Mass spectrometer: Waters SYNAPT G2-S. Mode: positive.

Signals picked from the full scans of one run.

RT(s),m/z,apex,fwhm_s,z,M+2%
656,489.287,5.8e2,33,-,-
656,627.423,4.5e2,12,-,-
657,611.448,6.6e2,7,1,-
657,761.579,3.8e2,11,-,-
657,872.765,3.0e2,9,-,-
658,665.511,9.4e2,10,-,-
658,790.646,4.0e2,34,-,-
658,512.379,3.9e2,12,-,-
659,664.508,2.5e3,9,2,-
659,809.739,4.5e2,9,-,-
659,818.671,3.7e2,14,-,-
659,733.530,3.6e2,15,-,-
659,600.468,3.0e2,9,-,-
659,363.310,3.0e2,14,-,-
660,796.614,2.7e3,5,1,-
660,124.087,8.2e2,92,-,-
660,559.517,5.3e2,6,-,-
660,539.381,5.0e2,12,-,-
660,656.493,4.9e2,13,-,-
660,747.564,3.8e2,24,-,-
660,855.674,3.8e2,10,-,-
660,544.457,3.5e2,17,-,-
660,824.755,3.4e2,11,-,-
660,828.665,3.2e2,14,-,-
660,701.533,3.2e2,7,-,-
660,563.503,3.0e2,13,-,-
661,575.492,3.8e2,12,-,-
661,667.640,3.6e2,9,-,-
661,804.651,3.3e2,36,-,-
661,964.770,3.2e2,8,-,-
663,469.329,4.4e3,11,1,-
663,485.302,4.3e3,10,1,6
663,824.767,9.8e2,6,-,-
663,843.685,8.7e2,17,-,-
663,732.518,5.7e2,30,-,-
663,447.347,5.3e2,6,-,-
663,919.714,4.7e2,14,-,-
663,921.722,4.2e2,21,-,-
663,335.167,4.1e2,26,-,-
663,489.293,3.9e2,10,-,-
663,537.534,3.7e2,10,-,-
663,539.353,3.5e2,8,-,-
663,896.767,3.3e2,16,-,-
663,149.024,3.1e2,23,-,-
664,383.315,1.0e3,9,1,-
664,846.702,5.3e2,22,1,-
664,836.769,5.2e2,22,-,-
664,395.206,4.9e2,103,-,-
664,761.564,4.4e2,15,1,-
665,780.553,1.1e3,13,1,-
665,666.641,7.6e2,12,-,-
665,770.554,4.4e2,10,-,-
665,915.680,3.4e2,17,-,-
665,858.691,3.1e2,15,-,-
666,593.417,5.9e3,9,1,13
666,577.443,3.1e3,9,1,-
666,752.587,2.4e3,4,1,-
666,572.488,2.2e3,9,1,-
666,871.722,5.3e2,10,-,-
666,915.669,5.3e2,14,-,-
666,849.771,3.8e2,21,-,-
667,177.113,4.1e2,34,-,-
668,494.566,2.7e3,6,1,-
668,857.699,5.8e2,38,-,-
668,738.566,5.5e2,18,-,-
668,870.649,5.2e2,29,-,-
668,855.736,3.5e2,13,-,-
668,814.638,3.0e2,8,-,-
669,721.504,1.0e3,8,1,-
669,893.698,4.4e2,8,-,-
669,694.550,4.2e2,16,-,-
669,851.789,3.2e2,35,-,-
669,377.326,3.0e2,15,-,-
670,607.391,1.6e3,7,-,-
670,495.266,1.1e3,7,-,-
670,680.482,9.7e2,7,-,-
670,551.328,7.3e2,9,-,-
670,395.167,6.1e2,33,-,-
670,708.513,5.6e2,6,-,-
670,721.513,4.7e2,9,-,-
670,820.648,4.1e2,22,-,-
670,1131.776,3.7e2,7,1,-
670,327.078,3.2e2,8,-,-
670,818.610,3.0e2,11,1,-
671,708.561,2.1e3,4,1,-
671,608.394,1.0e3,7,-,-
671,732.500,6.8e2,8,-,-
671,897.720,5.3e2,4,-,-
671,731.488,5.2e2,7,-,-
671,723.488,5.0e2,6,-,-
671,736.541,4.1e2,7,-,-
672,448.375,8.4e2,4,-,-
672,680.471,4.4e2,6,-,-
672,782.720,4.4e2,23,-,-
672,809.569,3.7e2,14,-,-
672,827.624,3.5e2,18,-,-
672,794.708,3.4e2,16,-,-
672,996.752,3.1e2,7,-,-
672,335.169,3.0e2,11,-,-
672,748.565,2.9e2,13,-,-
673,733.539,5.4e2,15,-,-
673,720.526,3.5e2,28,-,-
673,803.530,3.3e2,17,-,-
673,745.598,3.1e2,18,-,-
673,788.637,3.0e2,17,-,-
674,549.415,5.9e2,18,-,-
674,580.508,5.7e2,4,-,-
674,821.628,4.4e2,22,-,-
674,874.784,4.4e2,25,-,-
674,449.357,3.4e2,5,-,-
674,788.587,3.3e2,14,-,-
674,842.673,3.2e2,55,-,-
675,580.516,5.4e2,7,-,-
675,539.382,4.2e2,8,-,-
675,832.691,3.5e2,7,-,-
675,557.408,3.5e2,30,-,-
675,556.440,3.3e2,32,-,-
675,717.562,3.2e2,32,-,-
675,510.325,3.0e2,27,-,-
676,761.568,5.6e2,16,-,-
676,787.621,3.8e2,19,-,-
676,683.509,3.7e2,26,-,-
676,856.678,3.3e2,6,-,-
677,664.536,1.9e3,4,-,-
677,462.291,4.8e2,49,-,-
677,841.728,4.3e2,15,-,-
677,946.755,3.3e2,56,-,-
679,693.529,2.2e3,10,2,-
679,817.667,1.3e3,17,1,-
679,772.529,1.1e3,10,1,33
679,803.652,9.4e2,12,-,-
679,820.621,9.2e2,17,-,-
679,871.710,9.0e2,17,-,-
679,815.649,8.3e2,24,-,-
679,848.768,7.8e2,4,-,-
679,850.783,7.3e2,6,-,-
679,733.523,6.5e2,6,-,-
679,820.737,6.2e2,12,-,-
679,538.359,6.0e2,46,-,-
679,920.728,5.3e2,14,-,-
679,846.706,5.3e2,14,-,-
679,745.534,5.3e2,31,1,-
679,577.338,4.9e2,11,-,-
679,898.772,4.4e2,22,1,-
679,442.301,4.2e2,24,-,-
679,867.683,4.1e2,22,-,-
679,891.670,3.9e2,37,1,-
679,785.661,3.7e2,10,-,-
679,910.715,3.6e2,27,-,-
679,905.683,3.6e2,28,-,-
679,884.754,3.5e2,7,-,-
679,729.564,3.3e2,19,-,-
679,875.787,3.3e2,12,-,-
679,830.649,2.9e2,10,-,-
680,505.183,7.4e2,16,-,-
680,539.374,4.8e2,30,-,-
680,483.346,4.3e2,6,-,-
680,787.677,4.0e2,19,-,-
680,291.141,3.9e2,38,-,-
680,393.297,3.3e2,11,-,-
680,512.413,3.2e2,15,-,-
680,789.597,3.2e2,10,-,-
680,771.553,3.2e2,41,-,-
681,485.302,2.9e3,5,-,-
681,469.328,2.7e3,5,1,-
681,797.739,5.7e2,8,-,-
681,533.304,5.6e2,13,-,-
681,826.617,5.2e2,15,-,-
681,726.539,4.9e2,15,-,-
681,685.432,4.5e2,21,-,-
681,895.707,3.0e2,25,-,-
682,814.574,1.3e3,14,1,-
682,533.310,5.4e2,94,-,-
682,614.484,4.9e2,18,-,-
682,658.511,3.0e2,24,-,-
683,640.587,4.6e3,6,1,12
683,829.671,8.1e2,36,-,-
683,694.546,6.3e2,5,-,-
683,877.802,4.6e2,36,-,-
683,635.491,3.0e2,26,-,-
684,402.358,5.6e2,11,-,-
684,859.709,3.5e2,23,-,-
685,813.597,3.3e2,46,-,-
685,677.474,3.3e2,46,-,-
686,717.505,5.7e2,17,-,-
686,958.643,5.6e2,4,-,-
686,689.493,4.3e2,14,-,-
686,499.318,4.0e2,20,-,-
686,897.742,3.5e2,7,-,-
686,551.370,3.4e2,11,-,-
687,610.577,9.5e2,6,-,-
687,601.434,4.8e2,18,-,-
687,810.762,4.7e2,12,-,-
687,770.557,4.3e2,18,-,-
687,351.016,4.0e2,25,-,-
687,313.185,3.8e2,7,-,-
687,549.488,3.3e2,44,-,-
687,335.165,3.1e2,13,-,-
687,704.549,2.9e2,6,-,-
688,919.699,4.7e2,44,-,-
688,667.609,3.7e2,9,-,-
688,923.749,3.4e2,19,-,-
689,577.333,5.7e2,29,-,-
689,553.386,5.2e2,4,-,-
689,495.352,5.2e2,24,-,-
689,283.265,5.2e2,15,-,-
689,868.685,3.8e2,16,-,-
689,552.505,3.5e2,19,-,-
689,701.527,3.3e2,29,-,-
689,692.619,3.1e2,22,-,-
689,483.220,3.1e2,51,-,-
690,413.270,5.0e2,12,-,-
692,765.562,1.4e3,15,-,-
692,489.212,6.5e2,14,-,-
692,841.674,5.3e2,9,-,-
692,820.743,4.5e2,13,-,-
692,733.524,4.1e2,16,-,-
692,351.142,4.0e2,40,-,-
692,577.517,3.9e2,48,-,-
692,795.725,3.7e2,15,-,-
692,172.094,3.6e2,21,-,-
692,883.711,3.6e2,48,-,-
692,512.378,3.5e2,15,-,-
692,816.712,3.5e2,26,-,-
692,922.730,3.2e2,31,-,-
692,856.725,3.1e2,10,-,-
693,756.636,4.1e2,9,-,-
693,853.722,4.0e2,48,-,-
693,668.617,3.6e2,51,-,-
693,614.485,3.4e2,25,-,-
693,593.422,3.2e2,7,-,-
693,871.660,3.1e2,29,-,-
694,327.253,7.0e3,5,1,-
694,1035.747,3.9e3,5,1,-
694,790.574,1.6e3,16,1,-
694,792.589,1.0e3,13,-,-
694,898.776,5.9e2,8,-,-
694,488.396,4.1e2,11,-,-
694,523.470,3.9e2,6,-,-
694,923.741,3.3e2,13,1,-
695,764.557,2.7e3,10,-,-
695,796.738,1.5e3,6,-,-
695,810.751,1.1e3,6,-,-
695,666.603,9.7e2,7,1,-
695,551.502,8.1e2,20,-,-
695,794.717,7.5e2,25,-,-
695,855.681,7.0e2,12,-,-
695,870.697,6.5e2,8,-,-
695,714.589,5.7e2,9,1,-
695,836.775,5.4e2,13,1,-
695,803.660,5.1e2,9,-,-
695,821.741,5.0e2,6,-,-
695,921.733,4.9e2,34,-,-
695,851.782,4.9e2,6,-,-
695,783.719,4.7e2,11,-,-
695,908.697,4.5e2,80,-,-
695,788.629,4.5e2,16,-,-
695,864.670,4.5e2,10,-,-
695,902.819,4.4e2,15,-,-
695,787.616,4.3e2,15,-,-
695,862.783,4.3e2,31,-,-
695,621.360,4.2e2,40,-,-
695,856.736,4.2e2,13,-,-
695,835.757,4.0e2,16,-,-
695,865.678,4.0e2,24,-,-
695,510.326,3.9e2,14,-,-
695,583.405,3.9e2,64,-,-
695,875.791,3.7e2,15,-,-
695,905.681,3.7e2,14,-,-
695,742.615,3.3e2,10,-,-
695,818.586,3.2e2,15,-,-
695,572.488,3.2e2,7,-,-
695,545.459,3.1e2,8,-,-
696,845.697,1.1e3,23,-,-
696,689.483,7.2e2,29,-,-
696,124.087,6.8e2,9,-,-
696,537.489,5.6e2,13,-,-
696,895.715,5.3e2,7,-,-
696,876.715,4.2e2,16,-,-
696,151.097,3.4e2,14,-,-
696,363.310,3.3e2,21,-,-
696,766.566,3.1e2,17,-,-
696,821.619,3.1e2,27,-,-
696,664.508,3.1e2,14,-,-
696,743.621,3.0e2,13,-,-
697,738.571,5.9e2,53,-,-
697,871.725,4.3e2,12,-,-
697,832.687,4.2e2,5,1,-
697,870.740,4.1e2,21,-,-
697,217.105,4.0e2,29,-,-
697,820.652,3.5e2,5,-,-
697,787.588,3.4e2,11,-,-
697,947.761,3.0e2,9,-,-
698,869.700,5.7e2,25,-,-
698,820.736,5.3e2,36,-,-
698,808.730,5.2e2,12,-,-
698,829.679,5.0e2,4,-,-
698,816.654,4.3e2,20,-,-
698,856.683,4.0e2,18,-,-
698,883.719,3.7e2,10,1,-
698,902.810,3.7e2,9,-,-
698,789.603,3.6e2,14,-,-
698,849.773,3.4e2,18,-,-
699,816.589,2.0e3,20,1,26
699,820.617,6.6e2,25,-,-
699,843.696,5.3e2,12,-,-
700,722.550,1.6e3,13,2,-
700,877.719,4.1e2,33,-,-
700,830.671,3.7e2,13,-,-
701,782.597,7.2e2,8,-,-
701,793.593,6.0e2,17,-,-
701,667.562,5.9e2,7,-,-
701,796.729,5.5e2,8,-,-
701,803.647,5.1e2,14,-,-
701,539.383,4.8e2,20,-,-
701,898.773,3.7e2,7,-,-
701,903.735,3.5e2,19,-,-
701,690.488,3.5e2,12,-,-
701,951.715,3.3e2,11,-,-
701,187.145,3.2e2,65,-,-
702,505.183,7.6e2,92,-,-
702,791.568,4.5e2,7,-,-
702,908.714,3.1e2,10,-,-
704,732.511,8.3e2,58,1,-
704,747.569,4.8e2,29,-,-
704,533.303,4.5e2,9,-,-
704,827.628,4.2e2,17,-,-
704,727.541,4.1e2,62,-,-
704,173.079,3.5e2,72,-,-
704,802.696,3.5e2,23,-,-
704,535.470,3.4e2,12,-,-
704,839.707,3.3e2,30,-,-
704,881.674,3.0e2,9,-,-
705,809.570,6.2e2,16,1,-
705,401.243,5.6e2,9,-,-
705,788.640,4.7e2,14,-,-
705,368.424,3.7e2,20,-,-
705,469.325,3.6e2,8,-,-
705,794.601,3.5e2,15,-,-
705,718.563,3.2e2,12,-,-
705,468.390,3.1e2,16,-,-
705,599.505,3.0e2,18,-,-
706,626.660,3.5e3,11,1,15
706,790.583,6.7e2,5,-,-
706,776.535,5.8e2,62,1,-
706,692.497,5.1e2,10,-,-
706,950.714,4.4e2,15,-,-
706,870.733,3.8e2,27,-,-
706,920.732,3.4e2,10,-,-
706,881.754,3.4e2,26,-,-
706,702.537,3.3e2,38,-,-
706,828.705,3.2e2,16,-,-
706,830.726,3.1e2,16,-,-
706,820.644,3.0e2,10,-,-
707,570.597,2.8e3,7,1,-
707,906.685,7.0e2,14,1,-
707,654.601,6.3e2,6,-,-
707,855.670,4.5e2,25,-,-
707,822.670,3.4e2,9,-,-
707,761.605,3.2e2,19,-,-
708,782.603,4.7e2,24,-,-
708,707.500,3.5e2,35,-,-
708,526.429,3.2e2,40,-,-
708,720.514,3.0e2,12,-,-
708,907.772,3.0e2,8,-,-
708,379.192,3.0e2,9,-,-
709,577.335,4.9e2,25,-,-
709,780.550,4.9e2,18,1,-
709,522.600,4.4e2,6,-,-
709,733.527,4.4e2,9,-,-
709,897.741,4.2e2,13,-,-
710,829.667,9.1e2,18,-,-
710,841.673,6.9e2,10,-,-
710,810.758,6.8e2,11,-,-
710,615.580,4.3e2,16,-,-
710,686.555,4.1e2,36,-,-
710,862.788,3.9e2,10,-,-
710,693.489,3.1e2,8,-,-
710,706.521,2.9e2,11,-,-
711,822.751,1.3e3,7,1,-
711,831.682,1.2e3,27,1,-
711,843.682,1.1e3,39,-,-
711,457.271,1.1e3,36,-,-
711,836.768,9.8e2,6,-,-
711,441.299,9.5e2,14,-,-
711,815.650,9.0e2,16,-,-
711,782.722,8.2e2,12,-,-
711,862.661,8.2e2,11,1,-
711,544.456,7.6e2,7,-,-
711,818.672,7.3e2,22,1,-
711,577.444,6.7e2,26,-,-
711,876.801,6.6e2,69,1,-
711,705.504,6.6e2,62,-,-
711,469.329,6.6e2,14,-,-
711,834.745,6.3e2,9,-,-
711,780.559,5.7e2,27,-,-
711,825.770,5.6e2,41,-,-
711,550.416,5.4e2,8,-,-
711,871.705,5.4e2,16,-,-
711,898.778,5.3e2,13,-,-
